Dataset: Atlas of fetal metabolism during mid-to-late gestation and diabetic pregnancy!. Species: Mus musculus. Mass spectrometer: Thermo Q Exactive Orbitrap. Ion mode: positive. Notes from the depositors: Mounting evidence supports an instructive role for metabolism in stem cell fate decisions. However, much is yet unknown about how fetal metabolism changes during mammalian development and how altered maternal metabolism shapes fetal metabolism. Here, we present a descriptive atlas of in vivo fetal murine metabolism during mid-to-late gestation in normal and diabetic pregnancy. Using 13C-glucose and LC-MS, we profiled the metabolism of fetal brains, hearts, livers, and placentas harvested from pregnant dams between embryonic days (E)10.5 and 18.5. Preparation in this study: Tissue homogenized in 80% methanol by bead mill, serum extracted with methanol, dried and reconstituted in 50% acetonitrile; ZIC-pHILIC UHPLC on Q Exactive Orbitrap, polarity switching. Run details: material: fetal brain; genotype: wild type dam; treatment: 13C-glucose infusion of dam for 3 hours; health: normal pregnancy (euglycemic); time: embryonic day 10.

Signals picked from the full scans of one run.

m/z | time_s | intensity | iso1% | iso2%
818.6790 | 1023 | 1.1e4 | - | -
200.9349 | 1023 | 1.0e4 | - | -
614.7580 | 1023 | 1.0e4 | - | -
646.7621 | 1023 | 1.0e4 | - | -
240.8859 | 1023 | 9.9e3 | - | -
556.7670 | 1023 | 9.2e3 | - | -
738.7315 | 1023 | 8.7e3 | - | -
704.7264 | 1023 | 8.6e3 | - | -
685.7492 | 1023 | 8.1e3 | - | -
896.6534 | 1023 | 7.8e3 | - | -
662.7347 | 1023 | 7.8e3 | - | -
444.7703 | 1023 | 7.7e3 | - | -
714.7142 | 1023 | 7.6e3 | - | -
654.7493 | 1023 | 7.5e3 | - | -
698.7401 | 1023 | 6.6e3 | - | -
678.7047 | 1023 | 5.5e3 | - | -
298.8128 | 1027 | 5.1e4 | - | -
288.0061 | 1027 | 4.6e4 | - | -
590.7776 | 1027 | 4.1e4 | - | -
160.8469 | 1027 | 3.0e4 | - | -
160.9231 | 1027 | 2.8e4 | - | -
382.7949 | 1027 | 2.8e4 | - | -
712.7153 | 1027 | 2.0e4 | - | -
232.0399 | 1027 | 2.0e4 | - | -
628.7334 | 1027 | 1.9e4 | - | -
238.8751 | 1027 | 1.9e4 | - | -
528.7775 | 1027 | 1.8e4 | - | -
796.6976 | 1027 | 1.8e4 | - | -
880.6800 | 1027 | 1.6e4 | - | -
232.8413 | 1027 | 1.5e4 | - | -
300.8109 | 1027 | 1.4e4 | - | -
324.8294 | 1027 | 1.4e4 | - | -
422.8133 | 1027 | 1.3e4 | - | -
634.7413 | 1027 | 1.3e4 | - | -
734.6969 | 1027 | 1.3e4 | - | -
78.9376 | 1027 | 1.2e4 | - | -
78.9637 | 1027 | 1.2e4 | - | -
466.7775 | 1027 | 1.2e4 | - | -
404.7768 | 1027 | 1.1e4 | - | -
550.7588 | 1027 | 1.1e4 | - | -
362.8107 | 1027 | 1.0e4 | - | -
690.7315 | 1027 | 1.0e4 | - | -
812.6697 | 1027 | 9.6e3 | - | -
728.6888 | 1027 | 9.2e3 | - | -
650.7151 | 1027 | 9.2e3 | - | -
94.9401 | 1027 | 9.1e3 | - | -
643.7590 | 1027 | 9.0e3 | - | -
630.7318 | 1027 | 7.9e3 | - | -
488.7598 | 1027 | 7.8e3 | - | -
148.0965 | 1027 | 7.5e3 | - | -
290.0040 | 1027 | 7.4e3 | - | -
964.6618 | 1027 | 7.1e3 | - | -
157.9793 | 1027 | 6.1e3 | - | -
112.9799 | 1030 | 3.9e4 | - | -
144.9095 | 1030 | 2.1e4 | - | -
160.8803 | 1030 | 1.6e4 | - | -
89.0690 | 1030 | 1.2e4 | - | -
446.7932 | 1030 | 8.5e3 | - | -
688.7526 | 1037 | 7.9e3 | - | -
635.7719 | 1037 | 7.9e3 | - | -
212.0153 | 1041 | 2.8e4 | - | -
722.7582 | 1041 | 7.5e3 | - | -
402.8815 | 1041 | 5.3e3 | - | -
648.8200 | 1041 | 4.8e3 | - | -
192.9646 | 1044 | 7.3e3 | - | -
390.8271 | 1048 | 7.3e3 | - | -
144.9468 | 1048 | 7.3e3 | - | -
222.9168 | 1051 | 1.7e4 | - | -
500.8684 | 1051 | 9.0e3 | - | -
344.8539 | 1051 | 7.6e3 | - | -
266.9065 | 1051 | 7.5e3 | - | -
118.0726 | 1051 | 6.3e3 | - | -
516.8421 | 1055 | 8.6e3 | - | -
488.7460 | 1055 | 6.5e3 | - | -
528.7400 | 1055 | 4.5e3 | - | -
212.1283 | 1058 | 3.9e4 | - | -
606.7515 | 1058 | 2.2e4 | - | -
644.7071 | 1058 | 1.0e4 | - | -
362.8108 | 1058 | 1.0e4 | - | -
544.7517 | 1058 | 9.8e3 | - | -
608.7494 | 1058 | 8.4e3 | - | -
728.6894 | 1058 | 8.3e3 | - | -
360.8282 | 1058 | 7.3e3 | - | -
384.7931 | 1058 | 7.3e3 | - | -
630.7315 | 1058 | 5.7e3 | - | -
298.8128 | 1062 | 5.2e4 | - | -
212.0594 | 1062 | 3.7e4 | - | -
360.8129 | 1062 | 3.6e4 | - | -
276.8309 | 1062 | 3.1e4 | - | -
338.8311 | 1062 | 2.0e4 | - | -
340.8293 | 1062 | 1.7e4 | - | -
232.8414 | 1062 | 1.7e4 | - | -
460.7688 | 1062 | 1.5e4 | - | -
300.8109 | 1062 | 1.5e4 | - | -
376.7867 | 1062 | 1.4e4 | - | -
320.8361 | 1062 | 1.2e4 | - | -
422.7759 | 1062 | 1.1e4 | - | -
314.7867 | 1062 | 1.1e4 | - | -
522.7699 | 1062 | 1.1e4 | - | -
622.7252 | 1062 | 1.1e4 | - | -
212.1086 | 1062 | 1.0e4 | - | -
254.8644 | 1062 | 9.6e3 | - | -
398.7702 | 1062 | 9.4e3 | - | -
278.8291 | 1062 | 8.3e3 | - | -
238.8749 | 1062 | 7.6e3 | - | -
157.9793 | 1062 | 7.5e3 | - | -
304.8619 | 1062 | 7.5e3 | - | -
438.7505 | 1062 | 7.3e3 | - | -
282.8801 | 1062 | 6.4e3 | - | -
504.7193 | 1062 | 6.2e3 | - | -
354.7788 | 1062 | 5.9e3 | - | -
212.0759 | 1062 | 5.2e3 | - | -
198.1233 | 1062 | 4.4e3 | - | -
84.0813 | 1062 | 4.1e3 | - | -
238.8906 | 1065 | 2.0e4 | - | -
172.9192 | 1065 | 1.7e4 | - | -
316.8146 | 1065 | 1.5e4 | - | -
274.8578 | 1065 | 1.5e4 | - | -
250.8430 | 1065 | 1.4e4 | - | -
356.8040 | 1065 | 9.5e3 | - | -
406.8015 | 1065 | 9.1e3 | - | -
216.9089 | 1065 | 8.5e3 | - | -
316.8675 | 1065 | 6.9e3 | - | -
332.8411 | 1065 | 6.0e3 | - | -
212.9115 | 1065 | 5.7e3 | - | -
351.1306 | 1065 | 5.7e3 | - | -
276.8559 | 1065 | 5.4e3 | - | -
117.1024 | 1065 | 5.4e3 | - | -
180.8713 | 1065 | 5.1e3 | - | -
180.1016 | 1065 | 3.8e3 | - | -
212.1794 | 1069 | 2.6e4 | - | -
218.8914 | 1069 | 2.6e4 | - | -
194.8767 | 1069 | 2.2e4 | - | -
152.9200 | 1069 | 1.9e4 | - | -
300.8406 | 1069 | 1.8e4 | - | -
174.8957 | 1069 | 9.9e3 | - | -
244.9247 | 1069 | 8.0e3 | - | -
212.8516 | 1069 | 7.6e3 | - | -
118.0504 | 1069 | 7.3e3 | - | -
250.8969 | 1069 | 6.6e3 | - | -
154.9177 | 1069 | 5.7e3 | - | -
127.0753 | 1069 | 5.5e3 | - | -
235.9025 | 1069 | 4.2e3 | - | -
218.8594 | 1069 | 4.1e3 | - | -
169.0857 | 1069 | 3.9e3 | - | -
118.0908 | 1069 | 3.8e3 | - | -
234.8696 | 1073 | 2.9e4 | - | -
156.9453 | 1073 | 2.5e4 | - | -
137.9802 | 1073 | 2.1e4 | - | -
258.8838 | 1073 | 1.9e4 | - | -
153.9576 | 1073 | 1.7e4 | - | -
196.8780 | 1073 | 1.2e4 | - | -
211.9568 | 1073 | 1.1e4 | - | -
394.8449 | 1073 | 1.0e4 | - | -
184.0729 | 1073 | 8.5e3 | - | -
220.8893 | 1073 | 8.4e3 | - | -
235.9565 | 1073 | 8.1e3 | - | -
218.0419 | 1073 | 7.9e3 | - | -
322.9019 | 1073 | 5.0e3 | - | -
260.8820 | 1073 | 4.9e3 | - | -
202.9177 | 1076 | 3.6e4 | - | -
178.9028 | 1076 | 2.9e4 | - | -
142.0264 | 1076 | 2.8e4 | 16 | -
136.9461 | 1076 | 2.1e4 | - | -
219.9291 | 1076 | 1.3e4 | - | -
234.9224 | 1076 | 1.1e4 | - | -
378.8728 | 1076 | 9.0e3 | - | -
112.9314 | 1076 | 7.2e3 | - | -
454.8118 | 1076 | 6.3e3 | - | -
196.9377 | 1076 | 5.8e3 | - | -
152.9235 | 1076 | 5.4e3 | - | -
123.1169 | 1076 | 3.9e3 | - | -
99.0557 | 1076 | 3.8e3 | - | -
209.0686 | 1080 | 6.2e4 | 8 | -
218.8953 | 1080 | 3.5e4 | - | -
242.9099 | 1080 | 1.6e4 | - | -
289.9334 | 1080 | 1.5e4 | - | -
284.8666 | 1080 | 1.5e4 | - | -
180.9039 | 1080 | 1.4e4 | - | -
158.9218 | 1080 | 1.2e4 | - | -
356.8888 | 1080 | 1.1e4 | - | -
312.8992 | 1080 | 1.1e4 | - | -
278.9115 | 1080 | 7.3e3 | - | -
204.9154 | 1080 | 7.2e3 | - | -
290.9174 | 1080 | 7.2e3 | - | -
212.9406 | 1080 | 6.4e3 | - | -
400.8808 | 1080 | 5.9e3 | - | -
276.8857 | 1080 | 4.2e3 | - | -
438.8384 | 1083 | 9.4e3 | - | -
367.9104 | 1083 | 7.3e3 | - | -
313.9330 | 1083 | 4.5e3 | - | -
189.1228 | 1083 | 4.1e3 | - | -
434.8668 | 1087 | 8.7e3 | - | -
390.8763 | 1087 | 8.2e3 | - | -
250.9328 | 1087 | 5.3e3 | - | -
177.0857 | 1087 | 3.4e3 | - | -
212.1351 | 1090 | 9.8e3 | - | -
296.9172 | 1090 | 7.3e3 | - | -
111.0807 | 1090 | 4.3e3 | - | -
156.9805 | 1090 | 4.0e3 | - | -
200.1643 | 1090 | 3.3e3 | - | -
140.9713 | 1094 | 2.7e4 | - | -
268.8928 | 1094 | 1.5e4 | - | -
206.9433 | 1094 | 8.3e3 | - | -
274.9355 | 1094 | 5.5e3 | - | -
175.1188 | 1094 | 5.0e3 | - | -
186.9116 | 1094 | 4.0e3 | - | -
330.2013 | 1094 | 3.3e3 | - | -
164.9299 | 1098 | 1.6e4 | - | -
234.9174 | 1098 | 1.1e4 | - | -
212.1392 | 1098 | 8.8e3 | - | -
292.9075 | 1098 | 6.0e3 | - | -
180.9638 | 1098 | 5.8e3 | - | -
212.0589 | 1101 | 3.7e4 | - | -
212.1260 | 1105 | 3.3e4 | - | -
226.9360 | 1105 | 1.7e4 | - | -
160.1079 | 1105 | 4.0e3 | - | -
126.0526 | 1108 | 9.4e3 | - | -
184.9611 | 1108 | 8.0e3 | - | -
118.0522 | 1108 | 5.7e3 | - | -
159.9955 | 1108 | 4.9e3 | - | -
100.0397 | 1108 | 4.0e3 | - | -
140.9589 | 1108 | 3.8e3 | - | -
164.1280 | 1108 | 3.8e3 | - | -
139.0752 | 1108 | 3.7e3 | - | -
129.0658 | 1108 | 3.6e3 | - | -
202.9214 | 1112 | 4.5e4 | - | -
142.9479 | 1112 | 3.2e4 | - | -
422.8631 | 1112 | 9.4e3 | - | -
296.0507 | 1112 | 6.8e3 | - | -
223.9539 | 1112 | 6.5e3 | - | -
285.1993 | 1112 | 3.7e3 | - | -
104.0824 | 1112 | 3.5e3 | - | -
106.9718 | 1116 | 7.4e3 | - | -
201.9727 | 1116 | 5.1e3 | - | -
405.1985 | 1116 | 4.9e3 | - | -
298.9213 | 1116 | 4.7e3 | - | -
212.1366 | 1119 | 1.4e4 | - | -
186.9438 | 1123 | 4.8e4 | 12 | -
212.1113 | 1123 | 8.2e3 | - | -
536.8620 | 1123 | 4.6e3 | - | -
217.0065 | 1123 | 4.5e3 | - | -
264.9330 | 1123 | 3.7e3 | - | -
220.9249 | 1126 | 6.2e3 | - | -
458.8848 | 1126 | 4.6e3 | - | -
454.8682 | 1126 | 3.8e3 | - | -
214.9390 | 1126 | 3.7e3 | - | -
212.0151 | 1130 | 3.9e4 | - | -
212.1794 | 1130 | 3.1e4 | - | -
212.0727 | 1130 | 1.0e4 | - | -
195.9738 | 1130 | 6.2e3 | - | -
215.0760 | 1130 | 4.5e3 | - | -
167.1469 | 1130 | 4.3e3 | - | -
141.1272 | 1130 | 3.5e3 | - | -
239.9318 | 1134 | 5.1e3 | - | -
150.0265 | 1134 | 3.8e3 | - | -
113.0711 | 1137 | 3.8e3 | - | -
370.2327 | 1137 | 3.6e3 | - | -
212.0672 | 1144 | 1.1e4 | - | -
198.9615 | 1144 | 7.3e3 | - | -
330.2013 | 1144 | 5.2e3 | - | -
275.9560 | 1144 | 4.3e3 | - | -
101.0713 | 1144 | 4.1e3 | - | -
428.2741 | 1144 | 3.9e3 | - | -
268.1031 | 1144 | 3.9e3 | - | -
298.9588 | 1144 | 3.5e3 | - | -
212.0779 | 1148 | 7.7e3 | - | -
169.0857 | 1148 | 4.5e3 | - | -
195.0049 | 1148 | 4.3e3 | - | -
340.0280 | 1151 | 3.8e3 | - | -
212.1757 | 1155 | 5.1e4 | - | -
421.3208 | 1158 | 4.8e3 | - | -
240.9184 | 1158 | 4.3e3 | - | -
171.1203 | 1162 | 4.2e3 | - | -
99.0556 | 1162 | 4.1e3 | - | -
151.0864 | 1162 | 3.8e3 | - | -
172.1693 | 1162 | 3.8e3 | - | -
202.0683 | 1165 | 1.2e4 | - | -
432.8865 | 1165 | 4.5e3 | - | -
167.1469 | 1165 | 4.4e3 | - | -
178.9560 | 1165 | 4.0e3 | - | -
202.9179 | 1169 | 4.5e3 | - | -
84.0813 | 1169 | 3.4e3 | - | -
212.1152 | 1173 | 9.6e3 | - | -
187.0962 | 1173 | 4.4e3 | - | -
104.0826 | 1173 | 3.6e3 | - | -
212.1287 | 1176 | 4.8e4 | - | -
222.9458 | 1176 | 8.5e3 | - | -
118.1004 | 1176 | 6.1e3 | - | -
116.1072 | 1176 | 4.2e3 | - | -
331.9434 | 1176 | 3.5e3 | - | -
197.1532 | 1176 | 3.5e3 | - | -
212.0515 | 1179 | 1.3e4 | - | -
212.1201 | 1179 | 5.9e3 | - | -
113.0711 | 1179 | 3.7e3 | - | -
87.0445 | 1179 | 3.7e3 | - | -
298.9590 | 1179 | 3.4e3 | - | -
379.8984 | 1183 | 4.3e3 | - | -
137.0248 | 1183 | 3.9e3 | - | -
200.9505 | 1183 | 3.9e3 | - | -
164.1279 | 1183 | 3.8e3 | - | -
192.1593 | 1183 | 3.7e3 | - | -
318.9382 | 1183 | 3.7e3 | - | -
189.1229 | 1187 | 4.2e3 | - | -
156.9903 | 1190 | 4.2e3 | - | -
160.1079 | 1190 | 3.3e3 | - | -
100.0396 | 1194 | 4.6e3 | - | -
172.1693 | 1194 | 4.0e3 | - | -
118.0726 | 1197 | 6.0e3 | - | -
240.9181 | 1197 | 4.3e3 | - | -
285.1995 | 1197 | 3.7e3 | - | -
149.0596 | 1197 | 3.6e3 | - | -
137.0808 | 1204 | 3.6e3 | - | -
212.1083 | 1208 | 1.3e4 | - | -
179.0103 | 1208 | 4.3e3 | - | -
91.0542 | 1208 | 3.9e3 | - | -
312.8993 | 1208 | 3.3e3 | - | -
212.1778 | 1211 | 5.0e4 | - | -
212.0098 | 1211 | 2.5e4 | - | -
271.0898 | 1211 | 4.4e3 | - | -
116.1071 | 1211 | 3.7e3 | - | -
221.0737 | 1215 | 3.7e3 | - | -
226.0973 | 1218 | 5.4e3 | - | -
413.8829 | 1222 | 3.0e3 | - | -
212.1743 | 1226 | 4.0e4 | - | -
178.9560 | 1226 | 3.8e3 | - | -
197.0166 | 1229 | 1.3e5 | - | -
123.0404 | 1229 | 1.3e5 | 4 | 15
273.9594 | 1229 | 9.4e4 | - | -
137.9837 | 1229 | 8.4e4 | - | -
257.1528 | 1229 | 7.5e4 | - | -
250.9936 | 1229 | 5.9e4 | - | -
122.0064 | 1229 | 5.8e4 | 14 | 12
97.9917 | 1229 | 5.8e4 | - | -
297.9594 | 1229 | 5.7e4 | - | -
351.9365 | 1229 | 5.7e4 | - | -
141.0507 | 1229 | 5.5e4 | - | -
180.0442 | 1229 | 5.3e4 | - | -
212.0137 | 1229 | 5.2e4 | - | -
195.9826 | 1229 | 5.1e4 | - | -
346.9811 | 1229 | 5.0e4 | 17 | 10
219.9825 | 1229 | 4.8e4 | - | -
274.9933 | 1229 | 4.8e4 | - | -
198.0007 | 1229 | 4.7e4 | - | -
120.9723 | 1229 | 4.5e4 | 12 | 17
162.9288 | 1229 | 4.4e4 | - | -
173.0167 | 1229 | 4.3e4 | - | -
72.0814 | 1229 | 4.1e4 | - | -
296.9253 | 1229 | 4.0e4 | - | -
203.9555 | 1229 | 3.8e4 | - | -
374.9024 | 1229 | 3.7e4 | - | -
251.9776 | 1229 | 3.6e4 | - | -
124.0969 | 1229 | 3.5e4 | - | -
418.8922 | 1229 | 3.4e4 | 20 | -
142.0054 | 1229 | 3.2e4 | - | -
76.0399 | 1229 | 3.2e4 | - | -
274.9434 | 1229 | 3.0e4 | - | -
218.9483 | 1229 | 2.8e4 | - | -
199.9958 | 1229 | 2.8e4 | - | -
269.0039 | 1229 | 2.7e4 | - | -
145.0187 | 1229 | 2.7e4 | - | -
136.9497 | 1229 | 2.6e4 | - | -
133.0971 | 1229 | 2.6e4 | - | -
291.0679 | 1229 | 2.6e4 | - | -
233.9672 | 1229 | 2.5e4 | - | -
163.0326 | 1229 | 2.5e4 | - | -
340.9149 | 1229 | 2.3e4 | - | -
163.0292 | 1229 | 2.3e4 | - | -
247.9825 | 1229 | 2.3e4 | - | -
137.1324 | 1229 | 2.3e4 | - | -
212.0810 | 1229 | 2.2e4 | - | -
300.9224 | 1229 | 2.2e4 | - | -
157.0283 | 1229 | 2.2e4 | - | -
215.9732 | 1229 | 2.1e4 | - | -
239.9636 | 1229 | 2.1e4 | - | -
221.0165 | 1229 | 2.1e4 | - | -
130.0498 | 1229 | 2.0e4 | - | -
197.0087 | 1229 | 2.0e4 | - | -
120.0237 | 1229 | 2.0e4 | - | -
96.9577 | 1229 | 1.9e4 | - | -
165.0672 | 1229 | 1.9e4 | - | -
162.0704 | 1229 | 1.9e4 | - | -
212.1157 | 1229 | 1.9e4 | - | -
199.9798 | 1229 | 1.8e4 | - | -
277.9569 | 1229 | 1.8e4 | - | -
178.9685 | 1229 | 1.8e4 | - | -
156.0025 | 1229 | 1.8e4 | - | -
462.1452 | 1229 | 1.7e4 | - | -
453.9018 | 1229 | 1.6e4 | - | -
162.0451 | 1229 | 1.6e4 | - | -
216.0476 | 1229 | 1.6e4 | - | -
362.8969 | 1229 | 1.5e4 | - | -
403.9368 | 1229 | 1.5e4 | - | -
124.0412 | 1229 | 1.4e4 | - | -
260.9969 | 1229 | 1.4e4 | - | -
180.0026 | 1229 | 1.4e4 | - | -
304.9361 | 1229 | 1.3e4 | - | -
325.9597 | 1229 | 1.3e4 | - | -
245.0194 | 1229 | 1.3e4 | - | -
203.9932 | 1229 | 1.3e4 | - | -
